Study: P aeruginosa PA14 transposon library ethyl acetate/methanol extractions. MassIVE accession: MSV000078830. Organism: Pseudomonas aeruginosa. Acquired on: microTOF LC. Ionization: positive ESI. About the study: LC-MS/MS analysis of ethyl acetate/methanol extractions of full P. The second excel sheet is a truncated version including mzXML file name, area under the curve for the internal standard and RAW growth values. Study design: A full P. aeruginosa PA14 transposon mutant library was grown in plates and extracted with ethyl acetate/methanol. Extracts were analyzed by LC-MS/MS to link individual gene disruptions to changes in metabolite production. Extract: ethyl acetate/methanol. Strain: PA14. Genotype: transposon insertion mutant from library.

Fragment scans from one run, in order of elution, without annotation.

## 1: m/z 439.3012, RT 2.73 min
x=211.145 y=1000
x=183.150 y=990
x=229.156 y=199
x=116.073 y=127
x=326.209 y=120
x=70.067 y=111
x=86.097 y=109
x=184.152 y=99
x=212.148 y=79
x=324.231 y=70
x=98.059 y=34

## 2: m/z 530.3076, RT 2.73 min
x=229.155 y=1000
x=383.229 y=285
x=155.082 y=228
x=127.087 y=218
x=286.174 y=208
x=217.134 y=203
x=245.129 y=124
x=230.158 y=118
x=120.082 y=114
x=302.147 y=101
x=384.235 y=76
x=246.141 y=39
x=484.286 y=38
x=252.142 y=37
x=70.066 y=36
x=165.069 y=35
x=337.217 y=34
x=287.178 y=33
x=218.136 y=32
x=284.147 y=32

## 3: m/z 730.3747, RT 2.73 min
x=244.166 y=1000
x=217.134 y=259
x=340.136 y=171
x=226.158 y=113
x=488.288 y=82
x=245.169 y=68
x=147.114 y=68
x=391.233 y=59
x=227.159 y=56
x=489.291 y=55
x=70.069 y=49
x=459.199 y=47
x=218.130 y=45
x=209.131 y=43
x=261.123 y=43
x=257.095 y=41
x=392.229 y=39
x=487.197 y=36
x=312.141 y=35
x=470.276 y=35

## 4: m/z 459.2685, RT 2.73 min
x=263.141 y=1000
x=360.190 y=912
x=169.134 y=361
x=361.195 y=215
x=195.116 y=144
x=197.127 y=143
x=70.066 y=111
x=183.152 y=89
x=264.144 y=86
x=362.184 y=83
x=116.072 y=82
x=223.157 y=80
x=364.221 y=80
x=365.228 y=74
x=250.148 y=69
x=251.143 y=68
x=310.065 y=64
x=167.106 y=60
x=229.137 y=60
x=189.082 y=58
x=71.066 y=53
x=183.092 y=53
x=227.183 y=53
x=184.146 y=52
x=409.865 y=52
x=315.159 y=50
x=338.218 y=49
x=283.124 y=47
x=245.064 y=46
x=352.143 y=46
x=120.078 y=44
x=389.177 y=42
x=294.136 y=41
x=313.148 y=41
x=343.100 y=41
x=371.736 y=41

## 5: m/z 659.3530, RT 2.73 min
x=344.182 y=1000
x=227.104 y=420
x=169.097 y=395
x=345.186 y=244
x=199.110 y=153
x=316.166 y=150
x=491.249 y=149
x=141.104 y=123
x=229.120 y=123
x=245.126 y=107
x=120.083 y=104
x=217.134 y=83
x=247.128 y=71
x=298.153 y=56
x=228.108 y=49
x=492.249 y=47
x=346.184 y=41
x=326.175 y=40
x=413.216 y=37
x=270.160 y=34
x=374.172 y=34
x=200.105 y=33
x=542.263 y=33
x=246.134 y=31

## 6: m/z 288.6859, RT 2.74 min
x=110.072 y=1000
x=223.153 y=623
x=178.135 y=534
x=70.066 y=278
x=251.151 y=196
x=206.128 y=179
x=93.043 y=144
x=189.100 y=129
x=224.158 y=124
x=155.096 y=122
x=116.076 y=112
x=120.858 y=112
x=179.131 y=112
x=86.096 y=89
x=186.053 y=82
x=217.105 y=77
x=221.152 y=77
x=150.127 y=74
x=176.114 y=74
x=220.158 y=74
x=138.064 y=72
x=211.155 y=72
x=125.077 y=67
x=164.079 y=67
x=111.076 y=65
x=112.029 y=65
x=141.099 y=65
x=167.147 y=65
x=188.076 y=62
x=194.093 y=62
x=105.064 y=60
x=200.088 y=60
x=286.211 y=60
x=137.077 y=57
x=233.130 y=57
x=194.022 y=55

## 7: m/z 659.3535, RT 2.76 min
x=344.183 y=1000
x=227.104 y=379
x=169.097 y=313
x=199.109 y=170
x=345.184 y=164
x=141.103 y=137
x=229.117 y=135
x=316.164 y=119
x=491.250 y=108
x=245.126 y=83
x=120.082 y=80
x=217.133 y=78
x=326.172 y=68
x=298.156 y=53
x=247.125 y=44
x=413.214 y=41
x=228.106 y=34
x=542.254 y=31
x=374.169 y=31

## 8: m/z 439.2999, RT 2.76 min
x=211.144 y=1000
x=183.150 y=818
x=229.154 y=278
x=326.210 y=127
x=184.151 y=122
x=212.148 y=114
x=116.071 y=69
x=86.097 y=63
x=255.173 y=62
x=324.234 y=48
x=98.067 y=46
x=126.054 y=38
x=296.228 y=37
x=70.067 y=34
x=325.236 y=31

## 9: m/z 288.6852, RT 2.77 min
x=178.134 y=1000
x=223.156 y=961
x=110.073 y=921
x=251.151 y=377
x=116.073 y=278
x=93.047 y=165
x=252.153 y=123
x=70.065 y=118
x=206.130 y=103
x=181.105 y=97
x=95.061 y=96
x=207.130 y=61
x=111.073 y=55
x=160.087 y=55
x=183.147 y=55
x=193.140 y=55
x=83.058 y=53
x=122.073 y=53
x=123.061 y=53
x=234.133 y=53
x=214.101 y=51
x=106.941 y=50
x=138.068 y=50
x=239.084 y=50
x=257.183 y=50
x=134.094 y=48
x=253.161 y=48
x=155.095 y=46
x=190.083 y=46
x=224.143 y=46
x=259.200 y=46
x=121.061 y=42
x=205.141 y=42
x=264.149 y=42
x=166.078 y=40
x=218.130 y=40

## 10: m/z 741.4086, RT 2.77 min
x=230.114 y=1000
x=484.295 y=590
x=512.286 y=433
x=155.079 y=379
x=741.398 y=370
x=337.223 y=324
x=183.150 y=306
x=217.134 y=274
x=513.286 y=262
x=365.216 y=261
x=240.169 y=218
x=245.128 y=182
x=399.194 y=145
x=302.152 y=142
x=252.137 y=141
x=594.332 y=141
x=285.197 y=134
x=213.086 y=116
x=184.148 y=112
x=231.117 y=112
x=485.292 y=98
x=338.225 y=88
x=284.145 y=86
x=326.206 y=86
x=497.269 y=79
x=577.303 y=76
x=268.163 y=74
x=227.116 y=69
x=120.079 y=65
x=366.220 y=63
x=370.214 y=59
x=453.770 y=59
x=303.152 y=55
x=434.256 y=55
x=172.111 y=54
x=229.153 y=54

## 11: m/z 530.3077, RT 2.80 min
x=229.154 y=1000
x=155.081 y=423
x=127.088 y=252
x=286.175 y=150
x=217.133 y=142
x=230.156 y=103
x=383.224 y=100
x=284.140 y=88
x=120.086 y=77
x=274.158 y=71
x=245.125 y=67
x=70.066 y=65
x=183.148 y=57
x=337.216 y=52
x=302.143 y=48
x=201.140 y=33
x=246.129 y=33

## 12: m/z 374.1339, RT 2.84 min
x=210.079 y=1000
x=182.084 y=420
x=211.083 y=277
x=212.084 y=48
x=183.090 y=39

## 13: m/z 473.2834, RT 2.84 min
x=229.155 y=1000
x=217.132 y=514
x=376.224 y=148
x=70.065 y=139
x=120.082 y=129
x=230.159 y=101
x=263.154 y=82
x=246.113 y=77
x=226.147 y=75
x=215.143 y=67
x=208.128 y=60
x=172.069 y=59
x=245.155 y=59
x=273.070 y=57
x=314.661 y=51
x=265.166 y=49
x=310.851 y=47
x=141.099 y=46
x=150.088 y=46
x=183.144 y=46
x=218.135 y=44
x=239.104 y=44
x=281.112 y=41
x=378.216 y=41
x=231.155 y=38
x=300.124 y=38
x=111.040 y=36
x=371.159 y=36
x=229.939 y=34
x=230.055 y=34
x=295.099 y=34
x=148.072 y=33
x=219.998 y=33
x=316.065 y=33
x=360.190 y=33
x=459.135 y=31

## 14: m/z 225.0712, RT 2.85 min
x=179.060 y=1000
x=207.053 y=331
x=152.047 y=144
x=153.043 y=134
x=181.075 y=104
x=107.066 y=93
x=180.063 y=83
x=102.029 y=76
x=182.076 y=76
x=197.079 y=72
x=178.028 y=62
x=170.055 y=57
x=208.055 y=55
x=121.040 y=53
x=125.042 y=47
x=137.003 y=47
x=198.073 y=45

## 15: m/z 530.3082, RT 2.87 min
x=229.154 y=1000
x=155.081 y=383
x=127.088 y=300
x=230.161 y=197
x=383.227 y=96
x=286.180 y=94
x=70.067 y=91
x=302.148 y=89
x=217.134 y=82
x=284.139 y=71
x=120.081 y=46
x=245.129 y=44
x=384.238 y=38
x=399.196 y=36
x=183.150 y=33

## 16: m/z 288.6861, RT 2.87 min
x=110.073 y=1000
x=178.132 y=727
x=223.153 y=568
x=251.151 y=364
x=224.159 y=203
x=111.075 y=181
x=116.075 y=152
x=179.138 y=139
x=70.067 y=105
x=252.156 y=90
x=93.044 y=85
x=156.089 y=78
x=203.083 y=63
x=123.072 y=60
x=186.088 y=60
x=194.182 y=60
x=166.058 y=58
x=206.119 y=58
x=173.082 y=56
x=192.834 y=56
x=201.081 y=56
x=164.080 y=54
x=189.109 y=52
x=221.143 y=52
x=233.134 y=52
x=237.147 y=51
x=150.127 y=49
x=245.154 y=49
x=176.114 y=47
x=86.096 y=45
x=109.984 y=45
x=137.078 y=45
x=225.157 y=45
x=258.155 y=45
x=236.108 y=43
x=121.040 y=42

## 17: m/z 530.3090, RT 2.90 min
x=229.156 y=1000
x=155.082 y=233
x=127.089 y=228
x=230.159 y=98
x=284.141 y=59
x=376.228 y=39
x=302.152 y=37
x=70.067 y=35
x=120.081 y=33

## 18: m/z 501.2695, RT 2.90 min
x=230.114 y=1000
x=155.082 y=366
x=136.078 y=301
x=337.226 y=289
x=217.137 y=268
x=183.148 y=233
x=233.127 y=228
x=252.136 y=201
x=245.125 y=171
x=213.090 y=156
x=365.213 y=151
x=204.136 y=124
x=261.126 y=122
x=301.189 y=113
x=231.117 y=100
x=240.169 y=93
x=415.189 y=82
x=156.081 y=78
x=269.164 y=76
x=262.123 y=73
x=127.086 y=71
x=130.066 y=58
x=70.065 y=54
x=329.191 y=52
x=290.154 y=51
x=120.085 y=50
x=275.138 y=48
x=476.262 y=48
x=133.064 y=45
x=371.202 y=44
x=224.148 y=43
x=199.125 y=42
x=172.118 y=41
x=318.149 y=39
x=374.211 y=38
x=390.180 y=38

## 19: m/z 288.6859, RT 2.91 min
x=223.157 y=1000
x=110.073 y=833
x=178.135 y=502
x=179.135 y=253
x=251.152 y=236
x=116.073 y=235
x=206.125 y=117
x=235.150 y=82
x=109.027 y=74
x=86.096 y=62
x=271.188 y=62
x=131.056 y=59
x=235.071 y=59
x=111.080 y=57
x=176.122 y=56
x=70.065 y=53
x=112.083 y=53
x=224.145 y=53
x=253.154 y=49
x=83.060 y=48
x=286.179 y=48
x=85.065 y=46
x=182.110 y=44
x=220.144 y=44
x=279.117 y=44
x=265.104 y=43
x=126.095 y=41
x=135.092 y=41
x=111.914 y=39
x=193.065 y=39
x=194.123 y=38
x=219.167 y=38
x=233.149 y=38
x=249.222 y=38
x=95.068 y=36
x=107.060 y=36

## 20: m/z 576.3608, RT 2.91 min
x=251.152 y=1000
x=223.156 y=599
x=211.143 y=547
x=326.209 y=508
x=183.149 y=362
x=229.158 y=201
x=178.136 y=145
x=110.071 y=137
x=433.302 y=119
x=252.149 y=116
x=86.096 y=91
x=224.162 y=85
x=212.154 y=79
x=383.216 y=78
x=321.996 y=67
x=327.203 y=67
x=462.271 y=67
x=184.154 y=66
x=116.075 y=61
x=166.069 y=58
x=263.136 y=57
x=179.138 y=55
x=226.147 y=55
x=461.298 y=55
x=136.072 y=54
x=223.043 y=52
x=255.143 y=51
x=206.116 y=49
x=194.129 y=48
x=273.115 y=48
x=227.126 y=46
x=324.230 y=46
x=276.165 y=45
x=339.204 y=45
x=439.279 y=45
x=321.173 y=43

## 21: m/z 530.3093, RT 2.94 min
x=229.157 y=1000
x=155.083 y=229
x=127.088 y=192
x=230.158 y=74
x=284.141 y=52
x=302.151 y=43
x=120.082 y=43

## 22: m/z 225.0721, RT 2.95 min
x=179.063 y=1000
x=207.057 y=432
x=208.060 y=172
x=153.040 y=135
x=181.075 y=107
x=180.061 y=80
x=171.059 y=65
x=169.081 y=62
x=198.092 y=58
x=206.064 y=58
x=178.042 y=50
x=182.085 y=48
x=160.104 y=47
x=197.077 y=47
x=187.020 y=43
x=196.079 y=38
x=130.044 y=32
x=152.046 y=32

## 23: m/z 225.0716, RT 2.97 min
x=179.060 y=1000
x=207.058 y=543
x=180.065 y=152
x=225.069 y=138
x=196.088 y=109
x=197.066 y=109
x=208.060 y=92
x=152.050 y=55
x=170.060 y=55
x=181.074 y=55
x=116.072 y=46
x=153.054 y=43
x=206.065 y=43
x=128.053 y=41
x=130.044 y=41
x=209.003 y=36

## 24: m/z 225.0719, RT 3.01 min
x=179.061 y=1000
x=207.056 y=494
x=180.061 y=312
x=152.049 y=133
x=197.070 y=93
x=130.044 y=46
x=169.081 y=43
x=208.063 y=42
x=153.052 y=41
x=170.057 y=40
x=100.932 y=38
x=172.053 y=37
x=181.080 y=37
x=204.011 y=37
x=209.058 y=33
x=225.071 y=32

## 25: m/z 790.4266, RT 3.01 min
x=383.228 y=1000
x=229.155 y=435
x=790.417 y=213
x=217.137 y=175
x=408.194 y=164
x=384.242 y=155
x=261.122 y=147
x=286.176 y=135
x=530.305 y=131
x=136.077 y=100
x=155.082 y=83
x=233.130 y=83
x=245.132 y=65
x=244.127 y=58
x=252.139 y=51
x=234.127 y=41
x=385.231 y=41
x=562.269 y=39
x=390.185 y=38
x=120.080 y=36
x=235.129 y=35
x=241.185 y=34
x=211.072 y=32
x=246.123 y=32
x=363.197 y=32
x=624.277 y=31

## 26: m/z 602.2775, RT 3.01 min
x=217.135 y=1000
x=340.134 y=516
x=245.129 y=455
x=70.068 y=377
x=218.136 y=272
x=116.071 y=268
x=257.102 y=260
x=167.080 y=197
x=263.134 y=193
x=215.147 y=134
x=360.187 y=132
x=341.132 y=109
x=243.082 y=105
x=312.138 y=96
x=185.090 y=88
x=213.077 y=86
x=335.131 y=86
x=448.383 y=84
x=289.152 y=80
x=294.148 y=80
x=237.068 y=78
x=482.954 y=76
x=131.064 y=71
x=315.159 y=69
x=383.291 y=69
x=170.069 y=67
x=374.162 y=65
x=426.733 y=65
x=461.200 y=63
x=599.338 y=63
x=246.150 y=61
x=120.085 y=59
x=230.104 y=59
x=247.129 y=59
x=249.142 y=59
x=211.137 y=57

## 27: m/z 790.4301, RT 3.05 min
x=383.227 y=1000
x=229.155 y=774
x=261.122 y=400
x=286.175 y=287
x=384.232 y=259
x=530.296 y=196
x=233.125 y=181
x=230.150 y=173
x=408.184 y=126
x=531.301 y=123
x=136.077 y=105
x=155.082 y=104
x=245.124 y=94
x=270.149 y=92
x=217.129 y=85
x=337.217 y=77
x=120.083 y=75
x=390.182 y=65
x=262.127 y=63
x=562.272 y=63
x=627.348 y=60
x=505.246 y=54
x=399.199 y=52
x=252.132 y=50
x=385.229 y=50
x=127.088 y=48
x=287.180 y=47
x=534.272 y=45
x=184.154 y=39
x=302.155 y=39
x=240.172 y=38
x=365.221 y=38
x=70.065 y=35
x=263.132 y=34
x=292.128 y=34
x=342.184 y=34

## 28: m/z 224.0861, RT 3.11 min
x=179.060 y=1000
x=207.056 y=487
x=180.063 y=277
x=181.076 y=181
x=153.042 y=93
x=152.049 y=90
x=170.062 y=85
x=208.059 y=80
x=144.059 y=36
x=197.061 y=36
x=102.035 y=31
x=196.078 y=30

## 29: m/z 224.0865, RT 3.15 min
x=179.061 y=1000
x=207.055 y=504
x=152.048 y=160
x=180.062 y=143
x=208.058 y=73
x=181.076 y=71
x=197.073 y=65
x=196.086 y=51
x=153.042 y=41
x=130.040 y=37
x=171.054 y=35

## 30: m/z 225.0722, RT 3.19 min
x=179.059 y=1000
x=180.059 y=397
x=207.054 y=346
x=171.057 y=153
x=208.054 y=100
x=197.073 y=89
x=169.072 y=58
x=182.075 y=58
x=152.057 y=56
x=154.032 y=53
x=153.124 y=51
x=129.050 y=47
x=153.053 y=45
x=209.057 y=45
x=150.048 y=43
x=125.041 y=41
x=200.990 y=38

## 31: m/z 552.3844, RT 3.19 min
x=229.158 y=1000
x=230.161 y=302
x=183.146 y=202
x=211.144 y=202
x=212.143 y=151
x=408.665 y=127
x=70.067 y=102
x=133.092 y=94
x=277.118 y=94
x=371.170 y=86
x=244.096 y=81
x=325.221 y=81
x=115.962 y=70
x=149.058 y=70
x=213.085 y=70
x=331.128 y=67
x=362.176 y=65
x=235.177 y=62
x=441.297 y=62
x=292.084 y=59
x=338.194 y=59
x=201.125 y=57
x=342.226 y=57
x=217.038 y=54
x=437.182 y=54

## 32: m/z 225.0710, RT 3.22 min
x=179.061 y=1000
x=207.056 y=536
x=180.060 y=156
x=178.032 y=147
x=208.056 y=113
x=225.068 y=99
x=152.055 y=94
x=197.062 y=90
x=153.048 y=89
x=181.060 y=87
x=159.064 y=80
x=85.053 y=66
x=170.063 y=62
x=128.053 y=57
x=154.041 y=46
x=155.007 y=39

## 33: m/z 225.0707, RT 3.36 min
x=179.059 y=1000
x=207.054 y=389
x=208.058 y=167
x=152.049 y=129
x=171.058 y=111
x=180.064 y=111
x=170.058 y=84
x=225.071 y=55
x=159.068 y=34
x=120.053 y=31

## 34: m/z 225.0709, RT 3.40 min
x=179.060 y=1000
x=207.053 y=386
x=180.063 y=141
x=197.073 y=75
x=153.043 y=70
x=208.065 y=62
x=152.048 y=48
x=170.054 y=42
x=102.036 y=30

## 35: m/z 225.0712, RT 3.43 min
x=179.060 y=1000
x=207.056 y=340
x=180.063 y=212
x=152.050 y=114
x=208.059 y=71
x=197.071 y=53
x=153.042 y=37
x=170.059 y=35

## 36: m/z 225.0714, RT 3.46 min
x=179.061 y=1000
x=207.056 y=370
x=180.063 y=201
x=152.050 y=105
x=225.068 y=84
x=153.047 y=81
x=208.059 y=73
x=197.073 y=38
x=170.061 y=32

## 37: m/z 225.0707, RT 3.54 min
x=179.060 y=1000
x=207.054 y=348
x=180.060 y=143
x=178.033 y=107
x=152.051 y=98
x=154.049 y=73
x=111.019 y=66
x=100.938 y=58
x=121.047 y=58
x=185.086 y=58
x=153.054 y=53
x=208.082 y=49

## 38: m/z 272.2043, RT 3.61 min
x=270.186 y=1000
x=184.075 y=651
x=159.066 y=448
x=187.097 y=344
x=185.078 y=260
x=162.052 y=219
x=200.069 y=198
x=195.142 y=167
x=172.077 y=156
x=198.086 y=151
x=145.055 y=141
x=160.071 y=141
x=186.091 y=130
x=82.076 y=125
x=182.187 y=125
x=173.090 y=115
x=167.146 y=109
x=158.077 y=99

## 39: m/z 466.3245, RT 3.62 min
x=412.276 y=1000
x=337.250 y=786
x=227.174 y=303
x=213.162 y=259
x=187.150 y=221
x=209.135 y=221
x=319.239 y=187
x=239.182 y=170
x=119.087 y=163
x=185.132 y=160
x=198.109 y=156
x=241.171 y=156
x=338.261 y=146
x=199.145 y=139
x=295.208 y=129
x=152.124 y=126
x=278.169 y=119
x=189.163 y=109
x=265.196 y=109
x=275.106 y=109
x=413.282 y=109
x=123.103 y=105
x=133.107 y=105
x=160.119 y=105
x=173.132 y=105
x=175.143 y=105
x=210.134 y=105
x=231.177 y=105
x=157.101 y=102
x=215.183 y=102
x=358.244 y=102
x=293.223 y=99
x=158.085 y=95
x=229.152 y=95
x=144.074 y=92
x=279.178 y=92

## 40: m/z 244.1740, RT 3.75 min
x=244.171 y=1000
x=159.068 y=435
x=172.078 y=209
x=173.079 y=84
x=160.071 y=79
x=185.085 y=61
x=154.072 y=48
x=215.081 y=45
x=242.156 y=45
x=201.099 y=40
x=153.062 y=39
x=228.135 y=38
x=158.058 y=36
x=184.097 y=36
x=186.069 y=36
x=145.048 y=35
x=175.067 y=35
x=176.063 y=35
x=183.066 y=32
x=168.088 y=31
x=184.899 y=31
x=130.073 y=29
x=198.094 y=29
x=225.170 y=29
x=161.073 y=27
